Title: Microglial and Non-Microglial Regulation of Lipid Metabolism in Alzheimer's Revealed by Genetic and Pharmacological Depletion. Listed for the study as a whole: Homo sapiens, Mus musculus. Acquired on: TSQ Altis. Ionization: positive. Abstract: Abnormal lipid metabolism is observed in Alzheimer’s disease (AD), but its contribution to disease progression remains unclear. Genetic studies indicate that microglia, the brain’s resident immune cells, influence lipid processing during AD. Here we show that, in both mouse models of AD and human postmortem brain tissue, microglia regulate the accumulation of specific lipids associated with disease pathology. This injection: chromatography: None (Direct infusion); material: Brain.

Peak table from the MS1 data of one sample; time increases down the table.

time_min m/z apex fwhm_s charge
6.29 711.7 3.8e5 7 -
6.29 629.0 3.8e5 10 -
6.30 862.8 5.0e5 6 -
6.30 665.0 4.8e5 39 -
6.30 632.7 4.5e5 18 -
6.30 851.1 4.5e5 6 -
6.30 865.9 4.4e5 10 -
6.31 975.4 5.4e5 16 1
6.31 893.8 4.4e5 8 -
6.31 938.6 4.2e5 21 -
6.31 971.4 3.8e5 33 -
6.33 754.1 4.4e5 10 -
6.33 678.8 4.3e5 8 -
6.33 623.1 4.2e5 14 -
6.33 917.4 4.1e5 22 -
6.33 647.8 4.0e5 7 -
6.34 669.3 9.5e5 20 -
6.34 911.1 5.3e5 18 1
6.34 751.3 4.8e5 10 -
6.34 918.7 4.3e5 10 -
6.34 778.8 4.2e5 6 -
6.34 626.8 3.8e5 9 -
6.35 758.6 5.9e5 6 -
6.35 642.5 4.9e5 44 -
6.35 914.3 4.1e5 47 -
6.35 633.8 3.9e5 14 -
6.37 885.9 6.0e5 14 -
6.37 803.7 5.1e5 8 -
6.37 612.4 4.2e5 14 -
6.37 888.3 4.1e5 26 -
6.38 609.2 6.7e5 84 1
6.38 649.4 6.4e5 31 -
6.38 679.5 6.3e5 8 -
6.38 614.8 5.3e5 7 -
6.38 640.4 5.1e5 47 -
6.38 721.0 4.8e5 6 -
6.38 958.6 4.7e5 18 -
6.38 611.7 4.5e5 26 -
6.39 903.7 4.8e5 21 1
6.39 913.5 4.7e5 12 -
6.39 761.2 4.3e5 17 -
6.39 961.1 4.1e5 5 -
6.41 943.1 6.3e5 4 -
6.41 658.2 5.2e5 25 -
6.41 685.6 4.6e5 7 -
6.41 624.8 4.4e5 23 -
6.42 723.4 7.8e5 81 -
6.42 621.2 4.6e5 54 -
6.42 876.3 4.6e5 26 -
6.43 860.2 5.6e5 17 -
6.43 830.2 5.4e5 12 -
6.43 955.4 5.3e5 7 1
6.43 619.0 5.1e5 16 -
6.43 663.8 4.2e5 22 -
6.43 699.2 3.9e5 11 -
6.45 873.1 4.9e5 19 -
6.45 874.7 4.5e5 16 -
6.45 690.4 4.4e5 10 -
6.45 745.3 4.4e5 25 -
6.45 871.4 4.3e5 64 -
6.45 732.2 4.3e5 12 -
6.45 978.3 4.2e5 27 -
6.45 958.3 4.0e5 31 -
6.45 712.9 3.9e5 22 -
6.46 777.5 6.4e5 18 -
6.46 709.6 5.3e5 17 -
6.46 707.3 5.0e5 7 -
6.47 978.9 5.5e5 4 -
6.47 992.2 4.0e5 51 -
6.47 951.0 3.9e5 20 -
6.49 653.5 5.8e5 29 -
6.49 677.2 4.3e5 17 -
6.49 920.7 4.3e5 18 -
6.49 886.4 4.2e5 25 -
6.49 948.2 4.1e5 36 -
6.49 855.1 4.1e5 6 -
6.50 691.2 5.4e5 32 -
6.50 846.2 5.4e5 18 -
6.50 733.4 4.9e5 18 -
6.50 973.5 4.2e5 64 -
6.50 634.5 4.0e5 14 -
6.51 896.8 5.2e5 13 -
6.51 670.8 4.1e5 23 -
6.51 952.0 3.9e5 8 -
6.53 647.3 5.5e5 87 -
6.53 750.3 5.5e5 9 -
6.53 651.1 5.4e5 6 -
6.53 744.7 4.6e5 15 -
6.53 756.8 4.3e5 14 -
6.54 607.4 5.9e5 22 -
6.54 826.2 5.3e5 11 -
6.54 603.7 4.1e5 11 -
6.54 747.0 4.1e5 6 -
6.54 939.0 3.9e5 18 -
6.55 679.6 6.0e5 18 -
6.55 848.8 4.6e5 6 -
6.55 675.0 4.3e5 15 -
6.55 829.1 3.9e5 6 -
6.57 643.0 5.6e5 11 -
6.57 925.4 5.5e5 20 -
6.57 926.1 4.9e5 30 -
6.57 936.6 4.3e5 34 1
6.57 970.7 4.0e5 10 -
6.57 950.3 4.0e5 16 -
6.58 842.3 5.1e5 14 -
6.58 927.6 4.4e5 18 -
6.58 648.8 4.1e5 6 -
6.58 960.4 4.0e5 27 1
6.58 943.9 3.8e5 8 -
6.59 660.8 4.7e5 28 -
6.59 731.7 4.3e5 13 -
6.59 760.7 4.2e5 10 -
6.59 662.5 4.1e5 34 -
6.59 763.0 4.1e5 10 -
6.61 900.5 5.7e5 18 -
6.61 625.3 5.1e5 26 -
6.61 953.9 4.8e5 20 -
6.61 710.3 4.6e5 22 -
6.61 626.5 4.3e5 17 -
6.61 727.8 4.3e5 15 -
6.61 926.7 4.2e5 14 -
6.61 882.8 4.0e5 12 -
6.61 702.7 4.0e5 26 -
6.62 735.1 4.7e5 6 -
6.62 864.1 4.4e5 10 -
6.62 644.1 3.8e5 6 -
6.63 637.0 5.4e5 7 -
6.63 674.0 4.5e5 5 -
6.63 631.8 4.4e5 17 -
6.63 866.2 4.3e5 14 -
6.63 914.6 4.2e5 14 -
6.63 672.4 4.1e5 58 -
6.65 669.0 7.2e5 5 -
6.65 604.8 4.2e5 12 -
6.65 676.4 4.2e5 47 -
6.65 997.4 4.2e5 38 1
6.65 650.2 4.1e5 16 -
6.65 923.7 4.0e5 26 -
6.65 954.5 4.0e5 11 -
6.65 639.7 4.0e5 18 -
6.65 610.8 4.0e5 11 -
6.66 603.3 6.2e5 51 -
6.66 886.2 5.2e5 13 -
6.66 888.6 5.0e5 15 -
6.66 656.5 4.9e5 10 -
6.66 992.5 4.0e5 13 -
6.67 798.7 7.2e5 4 -
6.67 746.7 4.4e5 4 -
6.67 868.7 4.2e5 7 -
6.67 649.2 4.2e5 14 -
6.69 629.0 5.8e5 12 -
6.69 853.2 5.3e5 10 -
6.69 905.9 5.0e5 6 -
6.70 876.9 4.6e5 23 -
6.70 843.5 4.4e5 18 -
6.70 976.7 4.4e5 13 -
6.70 986.5 4.0e5 39 -
6.70 978.2 4.0e5 7 -
6.70 730.0 3.8e5 15 -
6.70 626.9 3.8e5 7 -
6.71 829.5 4.9e5 65 -
6.73 653.2 6.5e5 10 -
6.73 772.3 5.3e5 15 -
6.73 629.8 4.5e5 12 -
6.73 704.0 4.2e5 14 -
6.73 949.8 4.0e5 18 -
6.73 715.9 4.0e5 14 -
6.74 851.7 4.9e5 4 -
6.74 899.7 4.7e5 42 -
6.75 621.2 4.6e5 33 -
6.75 830.8 4.5e5 6 -
6.75 643.3 4.4e5 7 -
6.75 960.7 3.8e5 16 -
6.77 952.5 5.0e5 16 -
6.77 944.8 4.9e5 11 -
6.77 946.1 4.9e5 19 -
6.77 901.7 3.8e5 15 -
6.78 828.7 4.6e5 10 -
6.78 731.0 4.0e5 9 -
6.79 905.9 4.5e5 6 -
6.79 669.7 3.9e5 6 -
6.81 748.7 5.6e5 11 -
6.81 974.5 4.3e5 36 -
6.82 609.3 5.9e5 7 -
6.82 869.5 4.6e5 14 -
6.82 667.0 4.1e5 13 -
6.83 877.3 4.2e5 12 -
6.83 728.9 3.9e5 28 -
6.85 627.2 5.1e5 39 -
6.85 717.3 4.9e5 9 -
6.86 604.8 4.6e5 8 -
6.86 743.7 4.4e5 11 -
6.86 829.1 4.0e5 6 -
6.86 857.1 3.9e5 6 -
6.87 778.8 4.2e5 6 -
6.87 875.0 4.1e5 5 -
6.87 864.2 3.8e5 8 -
6.91 722.2 6.4e5 12 -
6.91 764.1 5.4e5 9 -
6.93 625.9 4.0e5 4 -
